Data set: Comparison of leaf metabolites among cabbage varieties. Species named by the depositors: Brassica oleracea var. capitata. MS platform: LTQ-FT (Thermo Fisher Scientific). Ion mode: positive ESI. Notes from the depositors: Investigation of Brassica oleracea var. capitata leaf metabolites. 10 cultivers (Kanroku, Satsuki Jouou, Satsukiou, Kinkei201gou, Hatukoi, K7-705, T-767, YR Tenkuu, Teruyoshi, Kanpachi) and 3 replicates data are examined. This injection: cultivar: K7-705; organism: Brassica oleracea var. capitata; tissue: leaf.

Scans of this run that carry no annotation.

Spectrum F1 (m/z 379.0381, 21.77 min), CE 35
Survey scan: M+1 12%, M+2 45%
(310.0054,31);(310.9606,100)

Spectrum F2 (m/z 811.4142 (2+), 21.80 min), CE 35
(308.1420,3);(421.2562,1);(439.1534,2);(456.1923,2);(538.4952,1);(555.2773,1);(609.2679,1);(666.1245,13);(667.0132,3);(671.1325,1);(680.0592,43);(680.9632,12);(722.8173,15);(727.6562,6);(728.4381,2);(736.6016,100);(737.4863,21);(764.2779,1);(780.4091,1);(788.2462,19);(789.0178,3);(793.2043,9);(794.0422,5);(801.8929,6);(994.4286,4);(995.4736,2);(996.5366,1);(1065.5354,6);(1066.5048,6);(1136.5199,2);(1164.4690,13);(1165.5154,10);(1166.6371,4);(1221.6335,5);(1222.5530,5);(1223.4722,2)

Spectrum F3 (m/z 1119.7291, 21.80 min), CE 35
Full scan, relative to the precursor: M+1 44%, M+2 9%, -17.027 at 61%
(498.0229,39);(641.0365,23);(647.2370,19);(749.4526,15);(893.0231,40);(909.2264,41);(957.3693,44);(1036.3840,35);(1082.6904,37);(1101.9937,100)

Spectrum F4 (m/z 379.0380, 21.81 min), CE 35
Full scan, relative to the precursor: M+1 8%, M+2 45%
(310.0087,32);(310.9812,100)

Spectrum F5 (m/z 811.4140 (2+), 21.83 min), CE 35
(308.2867,3);(421.2052,2);(439.0106,2);(456.1940,3);(626.3393,2);(665.8771,6);(666.4785,11);(671.7231,3);(680.1746,64);(681.0659,15);(722.7068,19);(723.5083,4);(727.6696,3);(728.5370,3);(736.3332,43);(737.0173,100);(737.8832,3);(779.8353,3);(788.2535,21);(789.0575,6);(793.3450,9);(794.2084,5);(801.8602,4);(802.7185,2);(994.3799,5);(995.5598,3);(1065.5562,10);(1066.5673,9);(1067.5568,2);(1164.5015,14);(1165.5970,22);(1166.6741,5);(1221.5690,7);(1222.5995,7);(1223.5024,2);(1358.7861,2)

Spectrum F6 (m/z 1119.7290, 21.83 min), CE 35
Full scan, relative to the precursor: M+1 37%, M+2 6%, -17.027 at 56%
(490.4833,15);(751.8978,100);(800.3480,23);(802.2963,36);(828.7489,19);(924.1294,68);(933.7556,63);(936.6705,36);(1083.2244,46);(1091.5530,35);(1101.1536,46)

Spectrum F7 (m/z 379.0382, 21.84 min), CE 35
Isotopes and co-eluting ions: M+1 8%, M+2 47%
(310.0595,42);(310.9619,100)

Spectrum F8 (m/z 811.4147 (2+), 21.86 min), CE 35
(308.2344,3);(421.3876,1);(439.2151,2);(538.4540,1);(666.1690,12);(666.9602,3);(671.3961,1);(680.1929,46);(681.0069,14);(722.7509,13);(723.5155,4);(727.7933,3);(728.4567,2);(736.6851,100);(737.3908,18);(737.9993,5);(780.4216,2);(787.8471,5);(788.6190,18);(792.8898,1);(793.6921,8);(794.4791,2);(801.8270,4);(802.5356,1);(994.4285,3);(995.4124,3);(1065.4719,5);(1066.4768,5);(1067.4894,2);(1164.5507,11);(1165.5471,15);(1166.5256,5);(1221.5566,4);(1222.5575,7);(1223.5648,2);(1359.8141,1)

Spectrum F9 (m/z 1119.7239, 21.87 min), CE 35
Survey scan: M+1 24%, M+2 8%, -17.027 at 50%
(645.9544,24);(728.9520,21);(796.2897,26);(810.5243,98);(882.1488,15);(918.5880,16);(952.9545,100);(957.4695,50);(1001.1998,47);(1008.3364,58);(1060.8195,18);(1087.0145,13);(1088.0057,78);(1089.9227,92);(1101.4373,8)

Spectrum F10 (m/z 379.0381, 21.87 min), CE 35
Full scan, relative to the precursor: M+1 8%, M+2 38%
(310.0406,37);(310.9664,100)

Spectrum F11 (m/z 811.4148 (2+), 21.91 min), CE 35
(308.2862,2);(421.3405,1);(439.1486,2);(456.3043,2);(538.2144,2);(555.4141,1);(626.3433,2);(665.8004,7);(666.4956,8);(679.9235,30);(680.5851,27);(722.3781,5);(723.0266,9);(727.7438,5);(728.4792,3);(736.6343,100);(737.4716,20);(780.4770,1);(788.1832,16);(788.9681,4);(793.2808,5);(794.0027,5);(801.7270,6);(994.3657,4);(995.4576,3);(996.4796,1);(1065.4635,6);(1066.5084,5);(1136.5111,1);(1164.4998,15);(1165.5948,12);(1166.6384,4);(1221.6377,6);(1222.6252,6);(1223.6394,2);(1359.7059,1)

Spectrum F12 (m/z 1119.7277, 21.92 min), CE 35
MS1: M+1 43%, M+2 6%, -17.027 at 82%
(614.4841,27);(704.1731,9);(730.8123,27);(753.7169,100);(760.7200,74);(810.4398,95);(865.4431,18);(964.1356,65);(1017.4301,36);(1021.3503,19);(1071.0300,87);(1076.1615,33);(1101.1224,78)

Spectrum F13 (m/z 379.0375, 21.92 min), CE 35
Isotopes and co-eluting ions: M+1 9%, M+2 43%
(310.0703,40);(310.9928,100)

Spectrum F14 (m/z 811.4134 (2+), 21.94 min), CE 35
(308.2555,2);(309.1786,1);(439.2024,1);(456.2350,2);(538.2369,1);(657.7032,2);(666.1160,13);(666.9080,3);(680.1941,45);(681.0469,12);(682.6306,1);(713.9459,1);(722.9322,15);(728.1140,4);(736.6938,100);(737.4867,28);(780.2233,2);(788.2192,17);(789.0928,7);(793.2466,6);(793.8791,5);(794.5897,3);(801.7393,5);(802.7018,1);(994.4844,3);(995.4471,2);(1065.4473,4);(1066.4636,8);(1067.5824,2);(1164.5837,11);(1165.5841,17);(1166.5840,5);(1221.5833,4);(1222.5168,6);(1223.6680,1);(1359.5753,1)

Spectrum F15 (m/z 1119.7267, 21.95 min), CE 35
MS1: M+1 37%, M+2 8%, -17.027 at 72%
(322.7554,100);(422.4217,58);(451.3639,59);(606.3505,69);(725.5658,47);(828.6324,80);(916.3143,97);(948.3097,38)

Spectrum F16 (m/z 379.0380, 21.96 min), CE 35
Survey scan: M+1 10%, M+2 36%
(310.0154,32);(311.0530,100)

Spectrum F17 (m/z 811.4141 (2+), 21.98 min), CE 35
(308.1103,3);(456.3697,2);(538.2596,2);(626.2557,1);(666.2071,12);(666.8350,4);(671.8276,1);(680.2125,50);(680.9365,15);(682.5756,1);(714.1762,1);(722.9878,15);(728.1185,6);(728.8571,1);(736.7314,100);(737.4943,31);(780.1467,2);(788.2154,17);(789.1559,5);(792.7530,1);(793.6797,10);(794.3881,2);(801.7732,3);(802.4678,2);(994.3749,4);(995.4563,3);(1065.5526,4);(1066.5009,7);(1067.5942,2);(1164.5487,11);(1165.5577,17);(1166.5659,5);(1221.5017,4);(1222.5874,8);(1223.7103,2);(1359.6547,2)

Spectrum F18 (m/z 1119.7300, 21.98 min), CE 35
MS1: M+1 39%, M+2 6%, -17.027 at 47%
(611.3743,13);(705.1880,23);(713.2280,12);(777.3403,17);(874.9438,22);(883.5916,21);(954.6625,55);(1038.4170,47);(1054.9091,13);(1057.3951,53);(1087.2419,100)

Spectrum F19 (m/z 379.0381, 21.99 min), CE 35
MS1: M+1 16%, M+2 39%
(310.0033,30);(310.9867,100)

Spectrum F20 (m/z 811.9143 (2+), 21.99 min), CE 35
(308.2804,2);(421.4176,2);(439.3397,3);(456.2411,2);(538.2932,2);(666.2798,14);(667.2030,6);(671.2831,2);(680.2842,57);(681.0204,25);(722.7580,12);(723.5887,9);(727.9998,8);(728.9031,2);(736.7919,100);(737.5439,60);(788.5276,26);(789.4421,5);(793.6651,10);(794.4751,6);(802.2410,9);(994.4607,3);(995.4537,5);(996.4230,3);(1065.3922,5);(1066.4536,9);(1067.5197,3);(1138.6718,2);(1164.5433,9);(1165.5828,19);(1166.5498,9);(1167.5032,2);(1221.6116,5);(1222.5330,10);(1223.4869,4);(1359.5122,2)

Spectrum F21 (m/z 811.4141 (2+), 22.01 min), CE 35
(308.1577,2);(439.0970,2);(456.2406,1);(538.2686,2);(555.3115,2);(609.2979,1);(626.3117,1);(665.7879,5);(666.5895,9);(680.0961,46);(680.9396,9);(681.7203,1);(690.9948,1);(722.6371,11);(723.4367,2);(727.7518,5);(728.6901,2);(736.6017,100);(737.4963,20);(788.1408,18);(788.9207,4);(793.0282,3);(793.6583,6);(794.5728,1);(801.9208,6);(994.4111,4);(995.5018,2);(1065.5055,7);(1066.5769,4);(1067.6119,2);(1164.5696,15);(1165.5428,12);(1166.6372,3);(1221.6230,6);(1222.6285,5);(1223.6095,2)

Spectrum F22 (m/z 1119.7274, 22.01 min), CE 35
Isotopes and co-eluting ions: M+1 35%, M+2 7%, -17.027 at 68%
(422.0789,31);(524.7565,52);(732.6605,22);(886.9077,12);(956.8296,100);(957.4990,38);(1001.3636,34);(1091.4657,19)

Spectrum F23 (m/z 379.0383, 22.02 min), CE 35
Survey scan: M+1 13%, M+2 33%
(309.9706,32);(310.9454,100)

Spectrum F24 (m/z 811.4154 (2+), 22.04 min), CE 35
(308.1822,2);(421.2390,1);(438.8597,2);(456.2364,2);(609.2188,1);(657.7414,1);(665.7885,3);(666.5230,10);(679.5528,1);(680.1923,42);(681.0038,13);(682.5756,1);(722.7822,10);(723.5300,3);(727.7610,3);(728.5361,3);(736.7211,100);(737.5983,18);(788.2640,18);(789.0771,6);(793.2565,7);(794.0810,6);(802.1048,4);(994.4158,3);(995.5568,2);(1065.4478,6);(1066.4485,5);(1067.3154,2);(1164.5009,10);(1165.5625,15);(1166.5868,4);(1221.5286,5);(1222.6410,6);(1223.6707,3)

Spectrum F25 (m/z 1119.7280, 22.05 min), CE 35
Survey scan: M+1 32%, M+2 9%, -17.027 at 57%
(351.2582,7);(522.4948,31);(568.4377,50);(605.1880,27);(811.0175,68);(819.9130,8);(894.2327,12);(970.6337,37);(1008.5166,72);(1014.8296,12);(1022.6434,23);(1086.8528,26);(1087.6807,54);(1101.0667,100)

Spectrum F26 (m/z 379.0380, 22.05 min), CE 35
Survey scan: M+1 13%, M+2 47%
(310.1343,43);(311.0074,100)

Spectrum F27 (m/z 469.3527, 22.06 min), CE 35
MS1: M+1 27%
(145.0336,1);(162.0397,4);(179.1394,15);(195.9652,3);(199.1541,1);(220.0876,4);(221.1250,3);(237.0368,5);(256.1510,2);(265.0317,5);(274.1142,2);(306.1954,6);(308.0081,3);(323.0587,23);(340.1307,100);(394.1885,18);(434.2779,1);(451.0595,4);(452.0665,2)

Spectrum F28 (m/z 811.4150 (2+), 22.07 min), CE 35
(308.1783,3);(421.2799,1);(439.1298,2);(456.2568,2);(626.4340,1);(665.8198,5);(666.5099,12);(671.1443,2);(680.1249,50);(680.9969,13);(714.6227,1);(722.4251,8);(723.1777,11);(727.7587,5);(728.6494,3);(736.0333,2);(736.6913,100);(737.4818,24);(788.2966,17);(788.9675,5);(793.1768,5);(794.0231,7);(801.8251,5);(802.5307,1);(994.4036,3);(995.5272,3);(1065.3989,5);(1066.4065,5);(1067.4250,2);(1164.5165,11);(1165.5701,17);(1166.5630,4);(1221.6013,4);(1222.6257,6);(1223.5585,2);(1359.6075,1)

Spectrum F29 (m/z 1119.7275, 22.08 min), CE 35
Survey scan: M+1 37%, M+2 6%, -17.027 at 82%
(406.1243,14);(470.0816,23);(599.5081,26);(682.8608,40);(749.4171,7);(755.5742,39);(857.4863,37);(876.5555,16);(910.2888,22);(939.5575,38);(957.2098,80);(1103.5479,100)

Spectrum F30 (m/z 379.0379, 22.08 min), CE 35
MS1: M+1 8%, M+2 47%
(309.9897,34);(310.9763,100)
